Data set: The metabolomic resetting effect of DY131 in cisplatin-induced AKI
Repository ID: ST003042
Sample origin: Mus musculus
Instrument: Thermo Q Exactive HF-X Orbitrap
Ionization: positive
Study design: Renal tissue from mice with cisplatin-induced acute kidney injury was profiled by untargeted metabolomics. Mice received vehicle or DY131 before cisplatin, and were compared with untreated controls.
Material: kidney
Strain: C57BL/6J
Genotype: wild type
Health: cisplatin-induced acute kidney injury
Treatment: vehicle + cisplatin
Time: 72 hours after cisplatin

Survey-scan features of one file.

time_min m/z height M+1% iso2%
8.06 299.1 1.2e5 14 -
8.06 214.1 7.3e4 - -
8.06 159.1 6.2e4 - -
8.06 212.2 6.0e4 - -
8.06 494.2 5.0e4 - -
8.06 487.1 4.5e4 - -
8.06 82.1 2.8e4 - -
8.06 183.1 2.3e4 - -
8.07 377.1 6.7e4 - -
8.07 424.1 6.6e4 - -
8.07 367.0 6.2e4 - -
8.07 107.1 2.2e4 - -
8.07 423.0 2.0e4 - -
8.09 288.3 1.9e5 - -
8.09 164.0 1.5e5 - -
8.09 249.1 9.7e4 - -
8.09 220.0 6.9e4 - -
8.09 244.0 3.9e4 - -
8.09 309.2 1.5e4 - -
8.11 334.1 2.2e5 - -
8.11 290.1 1.9e5 - -
8.11 444.0 4.3e4 41 -
8.11 470.2 4.2e4 - -
8.11 200.1 3.4e4 - -
8.11 303.0 2.0e4 - -
8.12 305.1 4.3e5 9 -
8.12 335.1 2.0e5 - -
8.12 321.1 8.7e4 - -
8.12 236.1 5.9e4 - -
8.12 320.1 4.8e4 - -
8.12 209.2 4.6e4 - -
8.12 211.1 2.2e4 - -
8.12 628.1 2.2e4 - -
8.12 312.1 1.3e4 - -
8.14 263.1 1.4e5 - -
8.14 856.1 3.3e4 - -
8.14 469.1 1.6e4 - -
8.15 292.1 3.3e5 9 -
8.15 134.0 2.9e4 - -
8.17 313.1 3.3e4 - -
8.17 195.1 2.3e4 - -
8.18 228.2 6.0e4 - -
8.18 197.1 1.1e4 - -
8.20 405.2 3.4e5 13 -
8.21 83.1 2.0e5 - -
8.21 425.0 1.6e5 - -
8.21 221.0 5.0e4 - -
8.21 210.2 1.9e4 - -
8.23 370.1 3.0e5 - -
8.23 288.3 1.8e5 - -
8.23 443.0 1.0e5 - -
8.23 426.0 7.9e4 - -
8.23 238.0 6.0e4 - -
8.24 276.2 1.0e5 - -
8.26 399.1 1.4e5 33 -
8.26 198.1 4.9e4 - -
8.26 199.2 4.3e4 - -
8.28 105.1 2.4e4 - -
8.29 183.4 3.6e5 - -
8.29 184.8 3.5e5 - -
8.29 99.0 2.4e5 - -
8.29 427.1 2.1e5 - -
8.29 225.2 9.8e4 - -
8.29 389.1 8.6e4 - -
8.29 342.0 7.9e4 - -
8.29 325.1 4.9e4 - -
8.31 240.1 2.5e5 - -
8.31 166.0 2.2e5 - -
8.31 381.0 1.4e5 - -
8.31 140.0 1.3e5 - -
8.31 319.2 9.9e4 - -
8.32 304.1 3.0e5 - -
8.32 261.1 6.7e4 - -
8.32 80.0 6.7e4 - -
8.32 139.1 5.7e4 - -
8.32 326.0 4.2e4 - -
8.32 155.1 3.3e4 - -
8.34 83.1 2.4e5 - -
8.34 340.0 1.4e5 - -
8.34 441.0 7.0e4 - -
8.34 419.3 4.7e4 - -
8.34 160.1 4.3e4 - -
8.35 405.0 2.1e5 - -
8.35 238.1 2.0e5 - -
8.37 378.0 4.1e5 11 -
8.37 264.0 1.8e5 - -
8.37 312.0 1.1e5 - -
8.37 143.1 9.7e4 - -
8.37 364.1 5.0e4 - -
8.37 163.1 3.8e4 - -
8.38 318.2 1.3e5 - -
8.38 277.1 3.9e4 - -
8.38 335.1 3.6e4 - -
8.40 255.1 5.8e4 - -
8.40 199.2 3.9e4 - -
8.40 284.2 3.3e4 - -
8.40 395.1 3.0e4 - -
8.40 292.1 3.0e4 - -
8.40 117.1 2.1e4 - -
8.41 80.0 4.4e4 - -
8.41 272.0 2.4e4 - -
8.41 91.1 2.3e4 - -
8.43 172.1 3.6e4 - -
8.45 508.0 8.1e4 - -
8.45 527.1 6.0e4 - -
8.45 187.1 4.1e4 - -
8.45 200.1 3.9e4 - -
8.45 414.1 2.8e4 - -
8.45 460.0 2.3e4 - -
8.46 256.1 1.8e5 - -
8.46 550.0 1.5e5 - -
8.48 150.1 3.1e4 - -
8.48 708.2 2.9e4 - -
8.48 151.1 2.4e4 - -
8.49 254.0 1.5e5 - -
8.49 184.8 3.5e4 - -
8.49 336.1 2.2e4 - -
8.51 276.1 1.5e5 - -
8.51 406.1 1.4e5 - -
8.51 425.0 8.3e4 22 -
8.51 252.1 5.0e4 - -
8.51 179.1 1.5e4 - -
8.53 345.1 2.2e5 10 -
8.53 379.0 1.3e5 - -
8.53 195.1 5.3e4 - -
8.53 355.0 4.0e4 - -
8.53 744.1 3.1e4 - -
8.53 316.2 2.8e4 - -
8.53 312.2 1.9e4 - -
8.54 284.2 2.1e4 - -
8.54 290.2 1.5e4 - -
8.56 464.1 1.3e5 - -
8.56 556.1 5.7e4 - -
8.56 214.1 1.4e4 - -
8.57 408.2 2.0e4 - -
8.57 220.0 9.4e3 - -
8.59 143.1 1.1e5 - -
8.59 458.0 6.0e4 - -
8.59 391.1 3.8e4 - -
8.59 412.1 2.6e4 - -
8.59 263.0 2.6e4 - -
8.60 394.1 1.5e5 - -
8.60 566.0 1.1e5 - -
8.62 259.1 3.8e4 - -
8.62 260.0 2.2e4 - -
8.62 298.0 1.3e4 - -
8.64 363.1 2.6e5 - -
8.64 461.1 3.7e4 - -
8.64 210.1 1.7e4 - -
8.64 254.1 1.6e4 - -
8.64 81.1 8.0e3 - -
8.65 263.0 1.8e4 - -
8.65 284.2 1.3e4 - -
8.67 153.1 9.6e4 - -
8.68 80.0 4.2e4 - -
8.68 325.2 2.0e4 - -
8.70 375.2 2.3e5 - -
8.70 133.1 1.5e5 - -
8.70 188.1 1.0e5 - -
8.70 179.1 1.6e4 - -
8.70 407.1 1.5e4 - -
8.72 165.0 1.9e5 - -
8.72 205.2 1.7e5 - -
8.72 225.2 7.3e4 - -
8.72 272.0 7.3e3 - -
8.73 948.5 1.2e5 - -
8.73 948.7 1.1e5 - -
8.73 948.2 1.0e5 46 -
8.73 285.1 7.7e4 - -
8.75 288.3 1.8e5 18 -
8.75 317.0 2.4e4 - -
8.75 134.1 1.6e4 - -
8.75 221.0 1.2e4 - -
8.76 484.3 2.6e5 25 -
8.76 673.8 3.4e4 - -
8.76 990.8 1.2e4 - -
8.78 664.8 2.6e5 24 -
8.78 665.3 1.7e5 - -
8.78 225.2 7.4e4 - -
8.78 219.0 4.7e4 - -
8.78 673.3 4.3e4 - -
8.78 195.1 2.5e4 - -
8.78 210.2 1.8e4 - -
8.78 380.9 1.7e4 - -
8.80 209.1 5.8e4 - -
8.80 80.0 3.3e4 - -
8.81 259.1 3.0e4 - -
8.81 267.1 1.2e4 - -
8.81 338.1 8.8e3 - -
8.83 116.1 2.6e5 - -
8.83 158.1 7.5e4 - -
8.83 197.1 3.5e4 - -
8.83 174.5 2.1e4 - -
8.84 265.1 1.2e4 - -
8.84 276.1 9.7e3 - -
8.86 279.7 3.5e4 - -
8.86 207.2 2.8e4 - -
8.86 709.9 1.6e4 - -
8.86 201.1 1.3e4 - -
8.88 195.1 1.9e4 - -
